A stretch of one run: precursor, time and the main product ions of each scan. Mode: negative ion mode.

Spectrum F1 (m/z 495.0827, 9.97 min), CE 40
m/z,Height
267.233,100
152.995,27
78.958,13
227.032,4
55.030,3

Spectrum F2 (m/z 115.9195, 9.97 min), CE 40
m/z,Height
115.920,100
99.925,30
100.925,2

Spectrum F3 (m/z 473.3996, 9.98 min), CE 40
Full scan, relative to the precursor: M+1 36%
m/z,Height
217.838,100
473.402,39
78.958,11
62.910,9
132.008,9
102.893,9

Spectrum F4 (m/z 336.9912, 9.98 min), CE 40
m/z,Height
218.228,100
96.959,96
218.255,85
200.967,26
276.990,23
336.995,22
132.978,21
51.960,16
51.971,15

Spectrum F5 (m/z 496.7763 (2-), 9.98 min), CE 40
m/z,Height
268.236,100
267.233,40
152.995,30
78.958,12
269.239,5
153.998,4
227.032,4

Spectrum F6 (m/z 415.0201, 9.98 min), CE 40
m/z,Height
218.870,100
224.821,85
218.829,46
394.991,46
152.936,45
277.222,41
225.025,39
70.045,37

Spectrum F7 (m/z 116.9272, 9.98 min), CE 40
m/z,Height
116.928,100
99.925,19
100.925,4

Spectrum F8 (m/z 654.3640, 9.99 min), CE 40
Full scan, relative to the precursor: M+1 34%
m/z,Height
295.263,100
78.958,56
492.310,48
654.362,48
152.995,47
468.432,20
106.904,18
609.828,17
243.970,17
532.491,16
461.513,16
645.450,15
99.932,15
151.986,15
201.913,13
79.927,13

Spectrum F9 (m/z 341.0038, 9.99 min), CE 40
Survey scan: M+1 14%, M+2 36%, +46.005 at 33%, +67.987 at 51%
m/z,Height
218.181,100
183.012,26
184.014,24
216.990,13
236.995,10
155.898,8

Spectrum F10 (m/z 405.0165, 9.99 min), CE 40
m/z,Height
344.999,100
240.990,93
260.995,82
75.962,80

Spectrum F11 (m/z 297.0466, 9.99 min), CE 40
m/z,Height
218.000,100
297.047,65
160.975,36
149.009,31
256.983,15
276.989,15
132.980,14
264.985,13
228.988,12
143.866,7

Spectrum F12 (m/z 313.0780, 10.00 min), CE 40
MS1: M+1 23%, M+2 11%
m/z,Height
91.021,100
218.249,31
74.989,25
218.272,14
218.226,14
93.000,8
272.996,8
220.074,6
118.093,6
217.900,5

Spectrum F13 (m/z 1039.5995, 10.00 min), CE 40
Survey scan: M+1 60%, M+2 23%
m/z,Height
267.233,100
152.995,97
78.958,80
1007.577,55
217.827,19
217.799,18
1008.584,10
96.968,8
268.238,8
739.338,5
171.005,4
421.241,4

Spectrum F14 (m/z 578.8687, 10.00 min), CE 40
m/z,Height
152.995,100
267.233,73
78.958,59
464.278,30
268.236,11
196.037,9
102.956,7
218.253,6
96.968,5
465.281,4
140.011,4
238.930,4
310.068,4
112.984,3
421.235,3

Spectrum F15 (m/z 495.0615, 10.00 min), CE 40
m/z,Height
267.233,100
152.995,28
78.958,12
227.032,3
218.158,3

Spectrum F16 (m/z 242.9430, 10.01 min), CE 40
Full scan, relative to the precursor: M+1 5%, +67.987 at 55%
m/z,Height
174.955,100
146.960,73
118.965,16
218.944,11
160.976,4

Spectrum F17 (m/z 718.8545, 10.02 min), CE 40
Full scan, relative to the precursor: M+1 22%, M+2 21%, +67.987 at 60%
m/z,Height
174.955,100
310.931,34
242.943,32
146.960,30
378.920,28
78.958,11
601.821,11
663.163,10
285.953,9
105.996,9
96.930,9

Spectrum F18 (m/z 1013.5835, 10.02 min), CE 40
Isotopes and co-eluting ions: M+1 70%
m/z,Height
152.995,100
78.958,65
267.232,31
1013.582,27
255.232,25
548.298,14
560.303,11
96.968,9
227.201,6
847.936,6
520.259,5
216.788,5
617.436,5
193.875,5
93.008,4
70.055,4
283.099,4
107.061,4

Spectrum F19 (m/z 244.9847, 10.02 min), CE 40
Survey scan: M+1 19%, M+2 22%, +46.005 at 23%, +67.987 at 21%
m/z,Height
204.989,100
176.997,84
180.988,78
244.982,62
224.996,55
131.135,36
121.123,36
184.036,34

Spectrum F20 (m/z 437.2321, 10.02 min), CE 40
m/z,Height
269.239,100
267.233,53
268.236,41
269.211,7
78.958,5
185.022,4
224.815,4
110.984,4
164.927,3

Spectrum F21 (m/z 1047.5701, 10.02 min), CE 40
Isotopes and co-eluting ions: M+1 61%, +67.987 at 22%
m/z,Height
152.995,100
267.233,84
78.958,56
1047.566,51
218.807,23
96.968,6
560.298,6
267.265,5
903.863,4
112.985,3
150.902,3

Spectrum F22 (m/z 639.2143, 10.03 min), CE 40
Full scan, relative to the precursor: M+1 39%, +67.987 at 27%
m/z,Height
267.232,100
435.252,44
503.236,29
152.995,21
78.958,16
112.984,10
432.791,7
436.258,7
606.066,7
483.195,6
63.911,6

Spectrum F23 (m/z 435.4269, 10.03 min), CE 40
m/z,Height
267.233,100
268.236,6

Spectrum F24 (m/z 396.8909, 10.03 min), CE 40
m/z,Height
228.204,100
192.928,51
227.201,41
90.932,41
146.922,23
224.832,16
219.020,15
219.054,14
356.986,14
219.068,11
229.205,11
111.007,10

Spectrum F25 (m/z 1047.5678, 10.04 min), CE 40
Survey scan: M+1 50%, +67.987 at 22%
m/z,Height
152.995,100
267.233,88
78.958,47
1047.569,41
96.969,9
560.301,7
112.984,6
268.235,4
1017.888,3

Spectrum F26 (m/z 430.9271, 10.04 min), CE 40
m/z,Height
219.007,100
158.978,35
226.966,22

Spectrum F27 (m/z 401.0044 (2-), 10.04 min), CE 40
m/z,Height
219.269,100
112.985,71
340.985,40
401.004,40
219.295,36
392.262,20
204.771,19
177.169,19
84.605,18
342.181,18
64.421,18
61.897,18
116.390,17
80.797,17

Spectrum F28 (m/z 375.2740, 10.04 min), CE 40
m/z,Height
102.956,100
112.984,25
238.931,18
224.819,11
354.980,11
263.161,9
170.943,9
209.862,7
219.236,7

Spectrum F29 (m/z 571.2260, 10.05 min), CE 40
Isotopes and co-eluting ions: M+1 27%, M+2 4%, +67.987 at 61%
m/z,Height
267.233,100
435.251,45
503.238,22
78.958,5
268.236,5
110.984,4

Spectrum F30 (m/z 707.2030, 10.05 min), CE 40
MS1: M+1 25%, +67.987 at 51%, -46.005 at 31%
m/z,Height
267.233,100
503.240,32
112.984,29
435.253,20
224.818,7
267.265,6
224.840,5
663.143,5
126.017,5
337.282,5

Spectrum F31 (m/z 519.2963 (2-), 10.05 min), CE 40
m/z,Height
267.233,100
152.995,24
217.754,14
771.362,13
519.299,11
78.958,10
268.237,7
617.359,4
167.010,4

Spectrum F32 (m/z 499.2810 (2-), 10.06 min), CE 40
m/z,Height
220.885,100
152.995,92
158.978,85
253.218,82
267.234,77
227.201,60
499.287,55
78.958,40
226.965,37
254.222,25
263.027,25
851.144,24
179.178,21
154.598,18
92.402,17
130.983,17

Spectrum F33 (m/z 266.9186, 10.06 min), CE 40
m/z,Height
115.919,100

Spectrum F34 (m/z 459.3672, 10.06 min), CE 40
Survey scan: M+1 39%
m/z,Height
217.820,100
298.538,9
59.910,9
303.431,9
69.481,7
77.863,7

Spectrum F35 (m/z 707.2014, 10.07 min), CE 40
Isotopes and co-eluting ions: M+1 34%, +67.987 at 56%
m/z,Height
267.233,100
503.239,42
112.984,34
435.253,26
217.791,24
217.818,12
167.011,4
185.021,4
695.666,3
571.227,3
110.984,3

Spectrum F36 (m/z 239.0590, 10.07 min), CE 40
m/z,Height
223.028,100
102.956,43
74.990,9
91.021,6
223.003,4

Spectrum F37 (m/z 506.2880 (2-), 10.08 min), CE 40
m/z,Height
267.233,100
255.233,49
506.285,48
152.995,39
295.264,23
78.958,19
268.236,19
220.125,11
438.261,10
745.352,8
757.347,8
227.202,6
220.099,5
270.242,5
267.265,4
269.238,4
256.235,4
253.216,3

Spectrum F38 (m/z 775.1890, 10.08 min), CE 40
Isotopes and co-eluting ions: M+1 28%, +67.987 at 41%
m/z,Height
267.233,100
112.984,49
218.269,49
503.239,35
435.252,22
248.957,7
78.958,7
96.877,5
318.128,5
131.149,5
67.899,4
174.154,4
82.898,4
136.968,4

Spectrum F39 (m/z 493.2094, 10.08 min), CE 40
m/z,Height
296.267,100
295.264,56
78.958,27
268.236,15
267.233,15
196.037,11
152.995,8
140.011,7

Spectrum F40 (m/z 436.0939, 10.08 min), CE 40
m/z,Height
267.233,100
268.236,60
78.958,4
185.021,4
110.984,4

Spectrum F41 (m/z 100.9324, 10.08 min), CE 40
m/z,Height
100.932,100
86.000,2
83.929,1

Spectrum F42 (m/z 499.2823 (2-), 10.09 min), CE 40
m/z,Height
217.896,100
152.994,43
267.232,42
253.216,30
227.201,28
499.282,22
158.977,19
254.221,15
78.957,15
303.452,12
226.965,10
103.179,9
251.049,9
119.739,9
227.903,8
84.465,8
102.928,7
185.297,7

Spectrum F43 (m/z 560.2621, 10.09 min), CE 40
m/z,Height
295.264,100
492.311,70
267.233,47
78.958,32
152.995,25
196.038,9
292.059,8
140.010,5
493.314,3
296.268,3

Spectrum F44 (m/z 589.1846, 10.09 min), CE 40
m/z,Height
112.984,100
248.960,49
316.948,26
115.919,18
180.972,17
130.943,16
100.932,7
217.764,6
78.958,4
384.937,3
152.995,3

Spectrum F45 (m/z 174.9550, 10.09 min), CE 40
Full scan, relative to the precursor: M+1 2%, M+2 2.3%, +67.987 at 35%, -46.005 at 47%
m/z,Height
146.960,100
118.965,33
174.955,14
160.976,6

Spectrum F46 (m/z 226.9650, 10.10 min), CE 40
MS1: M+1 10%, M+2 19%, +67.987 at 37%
m/z,Height
158.978,100
130.982,81
114.987,18
102.987,16
142.991,12
92.994,10
162.998,8
70.998,7
178.992,7
86.993,7
159.005,6
154.817,4

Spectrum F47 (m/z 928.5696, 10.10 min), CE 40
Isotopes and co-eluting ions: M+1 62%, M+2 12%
m/z,Height
492.310,100
295.264,96
267.233,65
435.252,36
78.958,19
112.984,16
196.037,12
140.011,6
493.318,5
295.226,4
152.996,4
436.260,4
296.266,4
316.948,4
131.072,3

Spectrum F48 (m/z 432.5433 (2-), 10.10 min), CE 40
m/z,Height
218.681,100
218.654,72
303.453,24
106.591,18
71.133,18
133.745,18
165.103,17
84.312,17
159.141,16

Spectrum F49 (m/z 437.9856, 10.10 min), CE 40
m/z,Height
269.239,100
267.233,51
268.236,51
270.242,9
78.958,5
110.984,3

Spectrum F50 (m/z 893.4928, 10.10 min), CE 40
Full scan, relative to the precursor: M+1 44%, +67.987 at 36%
m/z,Height
267.233,100
435.251,37
893.496,7
78.958,5
268.237,4

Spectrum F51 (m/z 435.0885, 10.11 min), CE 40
m/z,Height
267.233,100
78.958,3

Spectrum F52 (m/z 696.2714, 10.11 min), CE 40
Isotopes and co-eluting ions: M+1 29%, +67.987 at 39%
m/z,Height
295.263,100
492.309,60
560.295,21
218.275,19
112.985,18
78.958,15
196.037,14
218.254,11
272.099,5
140.010,5
363.247,5
267.232,4
58.950,3

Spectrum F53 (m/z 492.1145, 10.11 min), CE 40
m/z,Height
295.264,100
78.958,15
196.037,9
140.011,5
267.232,4

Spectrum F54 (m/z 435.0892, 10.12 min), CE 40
m/z,Height
267.233,100
268.236,45
78.958,4
185.021,3
110.984,3

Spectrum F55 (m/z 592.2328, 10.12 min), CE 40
m/z,Height
267.232,100
152.995,67
78.958,63
592.235,31
217.805,25
217.832,17
196.894,15
292.058,12
178.883,11
295.265,11
179.891,10
279.233,7
574.232,6
99.924,5
115.920,5
141.959,5
560.297,4
556.214,4
96.968,4
457.139,4
434.288,3
173.008,3

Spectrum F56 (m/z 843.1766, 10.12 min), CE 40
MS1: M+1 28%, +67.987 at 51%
m/z,Height
267.233,100
218.020,91
112.984,86
503.239,47
248.960,24
180.972,16
78.958,12
360.811,8
77.966,7

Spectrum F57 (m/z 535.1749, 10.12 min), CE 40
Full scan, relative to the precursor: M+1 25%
m/z,Height
535.179,100
78.958,69
218.009,68
196.895,42
152.995,36
193.906,29
178.883,27
110.984,24
224.825,23
491.189,21
267.233,21
218.041,17
397.001,15
289.820,14
169.023,13
241.738,13
115.920,12

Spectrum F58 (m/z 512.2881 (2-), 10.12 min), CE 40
m/z,Height
267.233,100
152.995,29
512.288,20
757.346,12
78.958,10
268.236,7
603.342,4
218.136,3

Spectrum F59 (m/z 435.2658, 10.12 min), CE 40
m/z,Height
267.233,100
268.236,4

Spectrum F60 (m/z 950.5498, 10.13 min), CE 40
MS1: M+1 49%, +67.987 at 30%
m/z,Height
295.264,100
267.233,84
492.310,65
435.252,30
78.958,26
950.546,12
196.038,9
296.266,6
268.237,5
140.011,4
267.265,4

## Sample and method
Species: Edwardsiella tarda
MS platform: Agilent 6470A
Preparation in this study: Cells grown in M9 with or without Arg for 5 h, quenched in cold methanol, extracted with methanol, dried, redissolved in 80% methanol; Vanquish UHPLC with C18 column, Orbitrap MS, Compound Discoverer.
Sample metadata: medium: M9 minimal medium; treatment: exogenous L-arginine; strain: ATCC 15947; material: Bacterial cells; time: 5 h
Dataset: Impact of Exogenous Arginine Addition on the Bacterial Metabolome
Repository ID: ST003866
